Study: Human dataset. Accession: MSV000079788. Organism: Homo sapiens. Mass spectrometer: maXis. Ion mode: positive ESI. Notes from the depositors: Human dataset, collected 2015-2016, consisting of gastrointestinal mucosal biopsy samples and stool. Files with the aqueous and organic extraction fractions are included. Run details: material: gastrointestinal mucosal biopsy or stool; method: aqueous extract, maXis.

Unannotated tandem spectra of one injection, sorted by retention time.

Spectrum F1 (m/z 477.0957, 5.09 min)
152.0206 (2) | 177.0169 (2) | 219.0880 (7) | 227.0410 (3) | 228.0528 (3) | 238.0382 (6) | 239.0421 (3) | 255.0626 (100) | 256.0654 (16) | 257.0604 (26) | 258.0632 (4) | 271.0570 (60) | 272.0596 (12) | 273.0546 (17) | 283.0568 (3) | 285.0553 (4) | 477.0953 (4)

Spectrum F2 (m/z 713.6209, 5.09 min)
101.0690 (40) | 102.0508 (44) | 110.0680 (97) | 120.0797 (45) | 129.0991 (84) | 133.0576 (88) | 136.0718 (54) | 159.0868 (31) | 159.1060 (45) | 171.0708 (42) | 173.1251 (37) | 187.0669 (100) | 198.0811 (53) | 200.1357 (33) | 201.1199 (55) | 204.0920 (68) | 215.1363 (48) | 217.0767 (35) | 361.6834 (32) | 407.2102 (45) | 597.2982 (32) | 673.6738 (32)

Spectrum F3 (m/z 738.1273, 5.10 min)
110.0681 (31) | 129.0990 (83) | 132.0997 (40) | 157.1304 (23) | 159.0867 (34) | 169.0934 (24) | 173.1200 (27) | 183.1454 (25) | 187.0664 (23) | 187.1012 (33) | 199.0629 (24) | 199.1009 (23) | 203.1332 (62) | 214.1105 (23) | 220.1003 (32) | 237.1297 (100) | 240.1253 (22) | 329.1429 (23) | 330.1575 (27) | 350.2085 (36) | 451.2527 (23) | 452.2621 (35)

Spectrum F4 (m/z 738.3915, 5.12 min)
110.0716 (31) | 120.0788 (63) | 129.1003 (100) | 132.1015 (31) | 136.0756 (25) | 141.1003 (24) | 159.0884 (39) | 166.0597 (27) | 170.0450 (24) | 185.0912 (30) | 186.1204 (38) | 187.1072 (33) | 187.1433 (44) | 199.1048 (26) | 201.1203 (28) | 203.1367 (37) | 213.0824 (26) | 229.1147 (41) | 244.0935 (34) | 325.2040 (25) | 343.1605 (27) | 354.1535 (25)

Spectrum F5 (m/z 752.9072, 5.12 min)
110.0708 (38) | 120.0786 (38) | 129.1004 (100) | 143.1135 (25) | 155.0779 (31) | 157.1290 (25) | 159.0909 (32) | 167.0930 (36) | 171.1467 (26) | 185.1264 (24) | 188.0734 (29) | 201.1235 (83) | 202.1249 (29) | 213.0843 (62) | 226.1161 (50) | 229.1158 (68) | 235.1093 (37) | 242.1811 (26) | 244.1264 (29) | 300.1552 (53) | 326.1683 (31) | 441.1924 (36)

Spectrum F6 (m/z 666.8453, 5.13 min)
120.0784 (25) | 129.1011 (40) | 136.0767 (20) | 157.0966 (11) | 159.0858 (10) | 159.1141 (12) | 183.1078 (9) | 187.1056 (11) | 189.0874 (9) | 201.1221 (20) | 213.0821 (10) | 216.1381 (10) | 226.1525 (12) | 229.1133 (15) | 231.1008 (16) | 312.1163 (12) | 326.1377 (12) | 344.1411 (10) | 369.2061 (11) | 510.2179 (10) | 622.0288 (100) | 623.0302 (27)

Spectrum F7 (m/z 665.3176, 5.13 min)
110.0701 (9) | 120.0790 (17) | 129.1012 (36) | 132.1015 (8) | 136.0764 (12) | 167.0783 (9) | 169.0950 (8) | 181.0950 (11) | 188.1033 (8) | 189.1039 (9) | 199.1132 (11) | 201.1206 (27) | 225.1216 (8) | 228.1324 (11) | 229.1172 (13) | 344.1480 (11) | 360.1288 (9) | 410.2460 (10) | 427.1893 (8) | 525.3105 (9) | 622.0292 (100) | 623.0322 (19)

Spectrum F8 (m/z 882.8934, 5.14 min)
158.0440 (17) | 203.0643 (20) | 231.0591 (30) | 256.1627 (19) | 273.0711 (37) | 355.2320 (15) | 370.0847 (15) | 388.0969 (100) | 389.1022 (18) | 438.1791 (20) | 473.1868 (37) | 501.1815 (82) | 502.1860 (17) | 572.2191 (96) | 573.2225 (29) | 582.2347 (18) | 643.2557 (73) | 644.2593 (27) | 696.2800 (20) | 756.3374 (18) | 757.3406 (15) | 811.3036 (20)

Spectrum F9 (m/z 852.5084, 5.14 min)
110.0696 (5) | 120.0786 (12) | 129.1014 (11) | 136.0769 (4) | 146.0630 (4) | 155.1120 (4) | 159.0911 (4) | 169.1303 (4) | 171.1117 (5) | 173.1264 (5) | 185.0928 (8) | 199.1073 (8) | 201.1213 (3) | 213.0851 (6) | 215.1026 (5) | 229.1199 (4) | 244.1303 (4) | 259.0962 (4) | 284.1207 (5) | 300.1563 (4) | 332.1625 (4) | 852.5093 (100)

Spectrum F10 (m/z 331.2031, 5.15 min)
53.0007 (10) | 97.0115 (15) | 98.9753 (12) | 107.0871 (14) | 135.0476 (9) | 181.1352 (12) | 193.1643 (10) | 204.9422 (10) | 209.2100 (9) | 210.1810 (12) | 231.0546 (55) | 232.0570 (18) | 240.1726 (9) | 245.1065 (27) | 246.1062 (11) | 248.0631 (10) | 268.1721 (42) | 273.1208 (9) | 286.1845 (9) | 314.1273 (100) | 315.1327 (25) | 316.1073 (12)

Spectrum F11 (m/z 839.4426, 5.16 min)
110.0729 (20) | 120.0794 (73) | 127.0834 (21) | 129.1007 (100) | 136.0710 (29) | 143.1134 (20) | 171.1142 (22) | 173.1250 (32) | 185.0949 (20) | 187.0749 (29) | 189.0807 (27) | 200.1414 (19) | 201.1220 (35) | 227.0974 (27) | 240.1272 (27) | 242.1875 (26) | 259.0922 (19) | 283.1555 (20) | 302.1463 (19) | 303.1309 (30) | 387.1740 (20) | 761.3828 (20)

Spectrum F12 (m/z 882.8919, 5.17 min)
120.0780 (14) | 129.1017 (22) | 158.0437 (25) | 185.1241 (13) | 213.0845 (15) | 231.0606 (43) | 250.1219 (22) | 273.0716 (33) | 388.0972 (87) | 389.0990 (23) | 438.1850 (18) | 473.1825 (22) | 501.1802 (100) | 502.1868 (26) | 525.2184 (14) | 572.2186 (82) | 573.2223 (29) | 643.2554 (51) | 644.2642 (19) | 696.2773 (15) | 756.3394 (20) | 811.3033 (24)

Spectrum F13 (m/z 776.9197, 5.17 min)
102.0545 (37) | 110.0710 (39) | 120.0795 (48) | 129.1012 (100) | 136.0744 (86) | 181.0955 (38) | 183.1461 (38) | 187.1069 (96) | 199.1069 (83) | 201.1248 (52) | 215.1037 (89) | 215.1384 (56) | 231.0947 (50) | 240.1337 (38) | 247.1067 (38) | 253.0978 (44) | 277.1536 (41) | 299.1366 (37) | 328.1519 (41) | 344.1482 (42) | 464.7745 (41) | 600.2973 (57)

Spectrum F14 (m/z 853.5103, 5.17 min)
102.0531 (23) | 120.0790 (46) | 129.0994 (55) | 136.0742 (38) | 141.1005 (24) | 155.0798 (33) | 157.0920 (23) | 159.0909 (23) | 171.1106 (30) | 173.0925 (25) | 183.1430 (23) | 201.1213 (35) | 202.1238 (23) | 211.1379 (24) | 228.1265 (34) | 254.1108 (24) | 311.1665 (22) | 358.1764 (22) | 388.1385 (28) | 468.1956 (23) | 598.3101 (25) | 853.5115 (100)

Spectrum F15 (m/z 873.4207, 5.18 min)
110.0707 (52) | 120.0821 (40) | 129.1008 (95) | 136.0748 (85) | 155.0789 (36) | 201.1214 (38) | 207.1102 (31) | 213.0818 (39) | 216.0991 (41) | 231.0558 (38) | 244.1330 (33) | 273.0735 (38) | 342.0978 (31) | 360.1001 (38) | 369.1508 (41) | 388.1005 (69) | 473.1881 (42) | 501.1791 (86) | 503.1856 (33) | 572.2173 (100) | 573.2192 (42) | 643.2584 (47)

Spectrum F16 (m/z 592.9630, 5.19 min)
110.0689 (18) | 120.0788 (57) | 121.0818 (14) | 129.1017 (51) | 132.1013 (18) | 136.0741 (100) | 137.0768 (16) | 155.0809 (19) | 157.1315 (21) | 159.0880 (16) | 166.0580 (16) | 166.0829 (18) | 173.1281 (18) | 188.0687 (20) | 195.1092 (15) | 223.1044 (19) | 225.1237 (17) | 250.1243 (15) | 265.1152 (17) | 287.0843 (18) | 295.1694 (14) | 568.2658 (15)

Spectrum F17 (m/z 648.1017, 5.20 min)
120.0792 (61) | 127.0856 (28) | 129.1009 (100) | 136.0746 (33) | 155.0796 (32) | 181.0568 (25) | 185.1656 (31) | 187.1048 (32) | 201.1204 (85) | 213.0831 (47) | 213.1561 (40) | 221.0897 (27) | 226.1519 (56) | 227.1002 (51) | 229.1177 (26) | 244.1273 (26) | 256.1249 (26) | 435.2695 (34) | 471.2277 (78) | 472.2336 (39) | 536.7933 (25) | 582.3339 (25)

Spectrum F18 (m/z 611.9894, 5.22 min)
110.0711 (34) | 120.0794 (100) | 129.1022 (97) | 141.0623 (32) | 155.0833 (31) | 159.0775 (37) | 175.1174 (50) | 185.0903 (91) | 200.1393 (39) | 201.1211 (42) | 213.0845 (92) | 215.1020 (32) | 226.1131 (35) | 228.1331 (71) | 229.1150 (63) | 235.1043 (63) | 236.1101 (49) | 272.1606 (33) | 372.2220 (34) | 377.1460 (52) | 486.2567 (33) | 503.2926 (61)

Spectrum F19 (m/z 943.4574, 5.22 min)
120.0790 (22) | 129.0996 (24) | 199.1082 (24) | 200.1053 (17) | 203.0988 (15) | 221.1092 (18) | 240.0975 (14) | 279.1151 (37) | 280.1233 (14) | 318.1643 (100) | 319.1676 (17) | 330.1769 (14) | 348.1358 (16) | 381.1625 (15) | 446.2789 (13) | 461.2227 (34) | 465.2310 (18) | 477.2426 (15) | 479.2284 (24) | 495.1992 (15) | 608.2908 (20) | 626.3023 (18)

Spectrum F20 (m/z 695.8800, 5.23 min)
110.0711 (72) | 120.0788 (66) | 129.1009 (100) | 133.0856 (25) | 136.0740 (39) | 143.1146 (34) | 166.0831 (30) | 167.0826 (27) | 183.0755 (29) | 201.1208 (30) | 213.0855 (29) | 215.1369 (52) | 226.1153 (34) | 240.0955 (68) | 241.1273 (25) | 243.1386 (25) | 258.1104 (44) | 265.1580 (26) | 272.1246 (27) | 329.1766 (29) | 357.1750 (66) | 527.2967 (27)

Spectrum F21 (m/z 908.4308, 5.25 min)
129.1046 (67) | 136.0768 (26) | 158.0467 (31) | 187.1480 (38) | 201.1257 (32) | 215.1427 (28) | 226.1585 (27) | 229.1224 (23) | 231.0652 (28) | 245.0816 (27) | 255.1473 (26) | 256.1700 (22) | 260.1089 (35) | 273.0767 (25) | 343.2150 (48) | 388.1057 (100) | 389.1083 (23) | 473.1963 (46) | 501.1917 (94) | 502.1942 (26) | 572.2316 (72) | 643.2687 (44)

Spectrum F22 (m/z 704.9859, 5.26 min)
102.0565 (13) | 104.0544 (16) | 110.0732 (14) | 120.0826 (19) | 129.1042 (100) | 136.0774 (44) | 149.0764 (25) | 186.1273 (21) | 187.1470 (44) | 197.1313 (13) | 201.1263 (16) | 203.0690 (13) | 215.1428 (24) | 244.0960 (14) | 260.1108 (58) | 261.1631 (14) | 300.1239 (17) | 373.1961 (20) | 401.1732 (13) | 604.3962 (14) | 668.9205 (17) | 669.4221 (15)

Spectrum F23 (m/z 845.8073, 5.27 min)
102.0595 (15) | 104.0570 (23) | 129.1076 (100) | 136.0812 (26) | 149.0803 (33) | 157.1044 (21) | 186.1311 (20) | 187.1524 (49) | 201.1318 (25) | 215.1487 (37) | 229.1284 (16) | 243.0902 (15) | 243.1445 (17) | 260.1178 (98) | 300.1323 (16) | 373.2060 (38) | 401.1859 (16) | 668.9385 (27) | 669.4409 (19) | 732.9903 (22) | 733.4907 (17) | 797.5197 (18)

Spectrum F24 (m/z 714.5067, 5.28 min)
104.0573 (11) | 110.0763 (16) | 120.0867 (29) | 129.1078 (100) | 130.1105 (11) | 136.0812 (35) | 149.0809 (15) | 159.0985 (14) | 185.0994 (11) | 186.1312 (17) | 187.1522 (22) | 201.1318 (24) | 209.1021 (15) | 215.1494 (14) | 240.1086 (11) | 240.1448 (13) | 243.0917 (11) | 244.1030 (11) | 260.1176 (33) | 300.1340 (13) | 357.1890 (14) | 373.2072 (12)

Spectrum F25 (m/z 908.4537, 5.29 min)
102.0587 (11) | 110.0759 (21) | 120.0856 (50) | 129.0709 (24) | 129.1072 (100) | 130.0540 (15) | 130.1098 (12) | 136.0813 (29) | 159.0970 (25) | 173.1350 (13) | 186.1329 (18) | 217.1456 (12) | 233.1743 (12) | 240.1085 (49) | 240.1435 (15) | 242.1961 (13) | 257.2084 (12) | 258.1184 (28) | 277.1301 (12) | 329.1589 (19) | 358.1680 (19) | 480.3037 (12)

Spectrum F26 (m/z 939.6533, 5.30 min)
102.0548 (13) | 104.0550 (24) | 129.1047 (52) | 149.0772 (20) | 186.1304 (18) | 187.1476 (40) | 201.1269 (19) | 215.1429 (26) | 240.1400 (11) | 243.0847 (14) | 243.1401 (12) | 244.0987 (10) | 260.1123 (100) | 261.1154 (12) | 300.1277 (13) | 344.1890 (11) | 373.2000 (29) | 374.2035 (13) | 383.1658 (11) | 401.1751 (13) | 520.2741 (10) | 604.3996 (12)

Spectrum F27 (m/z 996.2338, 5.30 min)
101.0732 (9) | 110.0731 (13) | 120.0832 (17) | 129.0681 (11) | 129.1049 (100) | 136.0799 (13) | 155.0857 (7) | 159.0935 (15) | 173.1302 (8) | 186.1244 (8) | 216.1003 (9) | 233.1694 (9) | 240.1031 (48) | 241.1083 (9) | 242.1916 (7) | 257.2043 (7) | 258.1129 (24) | 329.1521 (31) | 458.2000 (14) | 480.2924 (14) | 608.3987 (8) | 898.5430 (8)

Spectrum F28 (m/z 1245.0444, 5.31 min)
110.0733 (22) | 120.0828 (23) | 129.0674 (16) | 129.1040 (100) | 136.0778 (17) | 167.0934 (17) | 186.1247 (25) | 240.1026 (84) | 240.1424 (20) | 258.1127 (45) | 292.1730 (19) | 301.1541 (17) | 311.1443 (22) | 312.1289 (20) | 329.1528 (80) | 330.1600 (20) | 358.1601 (20) | 458.1963 (26) | 459.1990 (18) | 480.2932 (38) | 608.3917 (22) | 609.3934 (18)

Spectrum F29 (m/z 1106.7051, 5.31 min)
110.0737 (19) | 120.0828 (25) | 129.0683 (21) | 129.1046 (100) | 136.0784 (33) | 159.0946 (13) | 186.1281 (12) | 230.1536 (13) | 240.1030 (61) | 241.1033 (21) | 243.1483 (13) | 257.2011 (17) | 258.1155 (28) | 312.1258 (12) | 329.1527 (61) | 358.1583 (12) | 458.2010 (31) | 480.2923 (24) | 481.2987 (14) | 605.2737 (12) | 608.3898 (15) | 709.3977 (15)

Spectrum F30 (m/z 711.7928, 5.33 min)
102.0540 (7) | 110.0707 (14) | 120.0799 (53) | 129.1015 (100) | 130.0628 (8) | 130.1033 (8) | 136.0744 (35) | 155.0804 (8) | 159.0897 (23) | 173.0906 (8) | 173.1280 (8) | 186.1229 (8) | 201.0851 (8) | 201.1217 (11) | 233.1627 (12) | 235.1069 (8) | 240.0963 (14) | 240.1320 (10) | 249.1580 (7) | 257.1951 (7) | 258.1081 (7) | 358.1519 (14)

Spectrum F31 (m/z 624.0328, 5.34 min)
129.1009 (2) | 331.9541 (2) | 393.9708 (3) | 413.9750 (2) | 455.9854 (2) | 475.9926 (3) | 477.9888 (5) | 540.0052 (13) | 558.0162 (4) | 622.0298 (100) | 624.0321 (3)

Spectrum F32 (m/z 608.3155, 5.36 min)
110.0721 (100) | 111.0730 (15) | 129.1035 (67) | 156.0780 (88) | 173.1302 (15) | 183.1150 (13) | 201.1239 (17) | 213.0889 (24) | 215.1405 (18) | 231.0979 (14) | 243.1385 (15) | 253.0960 (19) | 267.1101 (32) | 271.1084 (26) | 328.1291 (47) | 380.1962 (14) | 439.1646 (32) | 457.1763 (30) | 467.2310 (35) | 570.2641 (19) | 596.2782 (46) | 597.2827 (17)

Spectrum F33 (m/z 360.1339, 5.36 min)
99.0923 (65) | 100.0956 (10) | 121.0677 (12) | 127.1244 (100) | 128.1310 (9) | 144.9578 (10) | 149.0695 (9) | 157.0269 (9) | 170.0889 (10) | 211.0463 (13) | 214.0461 (19) | 214.0823 (13) | 216.0434 (12) | 237.1263 (9) | 239.0784 (18) | 246.0164 (58) | 247.0159 (13) | 272.1409 (9) | 274.0472 (21) | 277.0622 (10) | 297.1508 (9) | 360.1343 (61)

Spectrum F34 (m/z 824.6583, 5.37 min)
104.0517 (17) | 110.0730 (24) | 120.0815 (62) | 129.1034 (100) | 131.0831 (17) | 136.0769 (57) | 159.0926 (27) | 166.0863 (28) | 171.0750 (20) | 171.1147 (24) | 173.1312 (48) | 185.1317 (21) | 185.1690 (18) | 199.0744 (17) | 201.1265 (25) | 209.0999 (17) | 213.0894 (25) | 216.0997 (19) | 226.1218 (22) | 240.1353 (22) | 244.0958 (18) | 277.1224 (17)

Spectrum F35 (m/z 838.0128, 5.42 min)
110.0694 (19) | 129.1015 (46) | 130.0639 (19) | 132.0791 (12) | 136.0748 (100) | 137.0779 (11) | 159.0907 (43) | 169.1329 (23) | 173.1273 (15) | 183.1096 (9) | 186.1231 (11) | 197.1277 (13) | 201.1223 (14) | 217.0800 (10) | 226.1538 (12) | 235.1426 (10) | 245.0755 (9) | 251.1010 (15) | 291.1649 (9) | 312.1535 (17) | 581.8260 (10) | 625.3306 (11)

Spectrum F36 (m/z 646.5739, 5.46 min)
110.0707 (60) | 120.0799 (53) | 129.1017 (20) | 130.0864 (16) | 136.0745 (100) | 147.1115 (28) | 171.1116 (14) | 173.0903 (18) | 181.1008 (16) | 201.0867 (15) | 209.1023 (26) | 230.1476 (13) | 248.1590 (45) | 266.1228 (27) | 337.1964 (28) | 349.2055 (17) | 365.1921 (23) | 379.1829 (16) | 395.1661 (15) | 446.2584 (40) | 493.2499 (14) | 622.2941 (33)

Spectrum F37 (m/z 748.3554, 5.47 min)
110.0704 (25) | 129.1015 (41) | 130.0640 (19) | 136.0742 (100) | 159.0898 (56) | 169.1326 (20) | 173.1262 (10) | 183.1483 (9) | 185.1618 (11) | 186.1224 (15) | 197.1268 (13) | 201.1232 (18) | 213.0864 (8) | 217.0800 (8) | 226.1533 (11) | 235.1416 (10) | 245.0756 (11) | 251.1004 (9) | 258.1081 (8) | 291.1628 (8) | 312.1529 (15) | 581.8251 (8)

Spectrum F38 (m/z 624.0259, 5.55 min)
331.9494 (2) | 393.9646 (4) | 413.9710 (3) | 415.9670 (2) | 455.9837 (3) | 475.9879 (3) | 477.9830 (5) | 540.0005 (13) | 558.0097 (5) | 622.0239 (100) | 624.0278 (3)

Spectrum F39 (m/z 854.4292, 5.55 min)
110.0705 (32) | 120.0785 (35) | 121.0829 (30) | 127.0837 (27) | 129.1014 (93) | 136.0733 (100) | 159.0892 (69) | 173.1233 (27) | 185.0907 (33) | 200.1329 (34) | 201.1193 (55) | 213.0892 (38) | 215.0973 (26) | 215.1325 (44) | 226.1130 (40) | 231.1193 (26) | 234.1040 (27) | 242.1464 (26) | 287.0938 (36) | 344.1826 (27) | 584.3329 (28) | 654.3027 (27)

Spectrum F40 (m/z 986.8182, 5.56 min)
104.0499 (32) | 110.0692 (57) | 120.0785 (70) | 129.0999 (100) | 143.1166 (36) | 173.1248 (54) | 185.0917 (44) | 187.1039 (32) | 199.1039 (49) | 201.1213 (32) | 240.0944 (28) | 298.1305 (41) | 300.1532 (28) | 314.1282 (37) | 324.1456 (28) | 411.1806 (27) | 412.1753 (40) | 440.2873 (27) | 476.2705 (28) | 543.2534 (31) | 545.2922 (29) | 875.4911 (28)

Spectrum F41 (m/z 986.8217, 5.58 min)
110.0690 (27) | 129.1021 (100) | 130.1018 (37) | 136.0744 (77) | 141.0999 (38) | 143.1176 (41) | 157.0924 (25) | 159.0901 (32) | 173.1265 (45) | 186.0838 (28) | 187.1048 (25) | 199.1049 (26) | 201.1236 (35) | 215.1372 (36) | 221.0951 (26) | 230.1519 (28) | 231.1033 (25) | 270.1094 (26) | 298.1418 (36) | 375.1742 (26) | 472.2627 (25) | 876.4994 (30)

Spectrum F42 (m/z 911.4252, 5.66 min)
110.0707 (58) | 120.0805 (60) | 129.1005 (100) | 136.0738 (92) | 157.1318 (47) | 159.0899 (80) | 172.0600 (46) | 187.1397 (45) | 199.1051 (73) | 201.1227 (54) | 241.0800 (49) | 251.1008 (50) | 259.0892 (89) | 298.1801 (41) | 416.1744 (57) | 430.1436 (58) | 438.1840 (51) | 543.2303 (75) | 581.8348 (45) | 614.2621 (72) | 685.3059 (46) | 696.2812 (41)

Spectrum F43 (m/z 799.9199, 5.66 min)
102.0554 (39) | 120.0784 (100) | 129.1016 (84) | 133.0571 (33) | 136.0754 (87) | 169.1310 (34) | 183.1461 (43) | 185.0899 (34) | 185.1260 (35) | 195.1106 (35) | 197.1264 (47) | 199.1052 (37) | 201.1228 (34) | 209.1020 (35) | 226.1216 (32) | 227.1014 (33) | 228.1340 (33) | 245.1275 (44) | 334.1806 (41) | 453.2476 (32) | 492.7538 (31) | 795.4319 (31)

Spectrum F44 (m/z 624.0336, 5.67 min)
331.9529 (2) | 393.9710 (3) | 413.9740 (2) | 455.9865 (3) | 475.9925 (3) | 477.9874 (5) | 540.0051 (13) | 558.0159 (4) | 622.0295 (100) | 624.0315 (2)

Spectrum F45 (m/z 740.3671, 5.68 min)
102.0536 (24) | 120.0793 (30) | 129.0645 (31) | 129.1006 (25) | 136.0753 (60) | 147.1114 (15) | 171.1121 (14) | 187.0709 (21) | 201.0851 (14) | 230.1127 (16) | 230.1472 (14) | 247.1055 (26) | 248.1588 (40) | 258.1070 (100) | 259.1106 (13) | 265.1171 (17) | 275.1002 (13) | 282.1415 (13) | 292.1256 (14) | 421.1672 (12) | 446.2575 (56) | 447.2589 (15)

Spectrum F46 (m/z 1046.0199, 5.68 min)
104.0494 (19) | 125.1058 (30) | 129.0995 (37) | 175.1158 (21) | 227.1016 (18) | 230.1081 (25) | 230.1440 (22) | 235.1398 (20) | 244.1301 (19) | 248.1582 (21) | 258.1132 (18) | 259.1082 (21) | 278.0709 (22) | 327.1689 (20) | 370.0956 (22) | 443.2480 (20) | 446.2578 (65) | 447.1864 (19) | 447.2585 (20) | 582.3156 (27) | 833.4508 (19) | 1046.0148 (100)

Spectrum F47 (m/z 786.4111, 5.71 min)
110.0705 (100) | 120.0783 (51) | 129.1014 (84) | 136.0773 (29) | 159.0909 (34) | 169.1315 (27) | 173.1278 (36) | 185.0880 (37) | 185.1673 (28) | 187.0668 (42) | 187.1068 (37) | 201.1204 (29) | 213.0847 (63) | 214.0898 (26) | 232.1096 (27) | 312.1540 (30) | 330.1652 (28) | 467.2211 (49) | 568.2704 (27) | 596.2644 (48) | 597.2728 (26) | 786.4098 (64)

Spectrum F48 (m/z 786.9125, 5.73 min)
110.0710 (42) | 120.0784 (38) | 129.1008 (100) | 136.0750 (25) | 159.0889 (18) | 173.1263 (18) | 181.0959 (14) | 185.0935 (14) | 187.0698 (21) | 199.1069 (18) | 200.1385 (18) | 201.1222 (18) | 213.0862 (39) | 215.1395 (17) | 217.0839 (14) | 229.1165 (17) | 284.1630 (16) | 315.1384 (15) | 330.1570 (19) | 467.2296 (18) | 596.2640 (22) | 786.9150 (17)

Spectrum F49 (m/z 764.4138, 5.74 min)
110.0699 (45) | 120.0790 (61) | 129.1006 (100) | 130.0630 (21) | 130.1025 (37) | 136.0747 (54) | 143.1158 (27) | 145.0906 (23) | 159.0887 (40) | 160.0922 (23) | 167.0814 (21) | 171.0744 (24) | 173.0905 (30) | 173.1277 (28) | 185.0875 (24) | 201.1245 (27) | 217.0789 (23) | 226.1511 (23) | 233.1656 (22) | 240.1330 (22) | 280.1392 (29) | 466.2326 (22)

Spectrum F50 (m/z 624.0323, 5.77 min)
393.9695 (3) | 455.9859 (3) | 475.9922 (2) | 477.9881 (6) | 540.0055 (12) | 558.0161 (4) | 622.0292 (100) | 624.0330 (3)

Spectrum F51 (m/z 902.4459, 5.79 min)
104.0518 (42) | 110.0677 (51) | 120.0798 (33) | 129.1012 (100) | 133.0591 (30) | 136.0736 (45) | 157.0952 (26) | 170.0578 (27) | 173.1278 (37) | 183.1461 (45) | 199.1009 (31) | 201.1200 (49) | 213.0871 (36) | 229.1166 (32) | 242.1115 (61) | 341.1780 (48) | 371.2283 (27) | 410.2464 (25) | 428.2112 (31) | 470.2199 (30) | 541.2557 (26) | 727.3656 (30)

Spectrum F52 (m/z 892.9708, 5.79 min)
120.0797 (51) | 129.1003 (100) | 136.0759 (24) | 138.0575 (19) | 159.0894 (31) | 184.1053 (18) | 186.0800 (18) | 187.1439 (25) | 191.1129 (20) | 199.1838 (26) | 200.1011 (22) | 201.1189 (27) | 209.0896 (23) | 213.0836 (19) | 215.1366 (20) | 221.1271 (22) | 226.1521 (25) | 227.1755 (67) | 240.1376 (23) | 243.1323 (18) | 326.2401 (40) | 372.1747 (22)

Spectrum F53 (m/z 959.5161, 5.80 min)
101.0718 (22) | 102.0578 (21) | 104.0522 (31) | 129.1009 (100) | 136.0723 (29) | 159.0896 (51) | 183.1492 (24) | 185.0872 (26) | 195.1142 (19) | 199.1080 (28) | 201.1210 (26) | 203.1400 (19) | 217.0822 (19) | 242.1437 (19) | 243.1348 (19) | 252.1131 (24) | 314.1343 (21) | 314.1690 (20) | 316.1313 (30) | 317.1397 (21) | 411.1974 (22) | 458.2274 (26)

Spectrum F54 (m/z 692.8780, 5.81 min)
110.0703 (48) | 120.0804 (25) | 129.1015 (100) | 130.1026 (21) | 132.1008 (20) | 173.1265 (36) | 187.1061 (24) | 200.1373 (30) | 201.1207 (19) | 213.0847 (23) | 219.1337 (35) | 231.0957 (32) | 232.1096 (44) | 267.1080 (25) | 330.1635 (27) | 380.1913 (27) | 467.2223 (46) | 583.8069 (28) | 584.3127 (20) | 596.2648 (61) | 597.2751 (22) | 692.8804 (39)

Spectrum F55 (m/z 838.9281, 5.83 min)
110.0699 (27) | 120.0795 (78) | 129.1014 (97) | 136.0746 (41) | 185.0920 (53) | 186.1220 (25) | 197.1256 (34) | 201.1234 (30) | 211.1432 (26) | 226.1511 (25) | 242.1137 (100) | 258.1070 (27) | 278.1514 (48) | 298.1397 (28) | 300.1509 (24) | 313.1864 (32) | 327.2019 (30) | 341.1804 (66) | 470.2186 (28) | 541.2587 (46) | 612.2902 (29) | 683.3362 (26)

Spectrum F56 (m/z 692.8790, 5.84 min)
110.0706 (86) | 120.0792 (19) | 129.1009 (100) | 130.0632 (24) | 171.1117 (18) | 173.1246 (26) | 201.1214 (29) | 213.0874 (36) | 226.1524 (17) | 227.1005 (21) | 231.0943 (18) | 232.1090 (22) | 240.1307 (18) | 267.1068 (21) | 288.1320 (16) | 345.1969 (19) | 380.1899 (25) | 467.2234 (16) | 468.2173 (15) | 596.2635 (27) | 676.2677 (17) | 692.8847 (31)

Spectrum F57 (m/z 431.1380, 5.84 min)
111.0912 (15) | 111.9106 (13) | 112.0972 (14) | 152.0598 (15) | 159.0158 (12) | 167.0836 (16) | 185.0921 (10) | 197.1298 (11) | 206.8305 (11) | 211.1360 (10) | 230.0980 (10) | 231.0881 (10) | 236.0277 (12) | 301.0282 (100) | 302.0248 (11) | 313.1542 (30) | 343.1916 (11) | 344.0724 (34) | 396.1162 (11) | 413.1330 (27) | 414.1319 (15) | 429.2386 (11)

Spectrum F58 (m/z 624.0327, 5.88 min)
393.9688 (4) | 455.9865 (3) | 475.9934 (3) | 477.9884 (5) | 540.0047 (14) | 558.0155 (5) | 622.0291 (100) | 624.0324 (3)

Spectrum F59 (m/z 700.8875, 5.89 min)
110.0701 (13) | 120.0797 (39) | 129.1001 (56) | 130.0472 (29) | 136.0739 (18) | 147.0752 (42) | 199.0732 (16) | 199.1019 (19) | 217.0806 (55) | 218.0822 (15) | 226.1180 (23) | 242.1851 (18) | 243.1322 (33) | 245.0747 (100) | 246.0748 (18) | 260.1598 (17) | 357.2135 (15) | 358.1613 (26) | 401.1790 (13) | 456.2787 (15) | 487.2011 (34) | 602.3432 (15)

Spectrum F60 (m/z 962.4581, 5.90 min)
120.0796 (55) | 129.1028 (100) | 136.0739 (43) | 159.0884 (63) | 185.0888 (35) | 201.1172 (25) | 204.0818 (27) | 216.0974 (38) | 227.1024 (28) | 228.1290 (29) | 230.1180 (36) | 235.1105 (28) | 242.1121 (41) | 243.1371 (27) | 258.1359 (28) | 326.1465 (25) | 341.1823 (28) | 356.1434 (25) | 358.1967 (28) | 374.1647 (70) | 375.1708 (31) | 627.3051 (38)
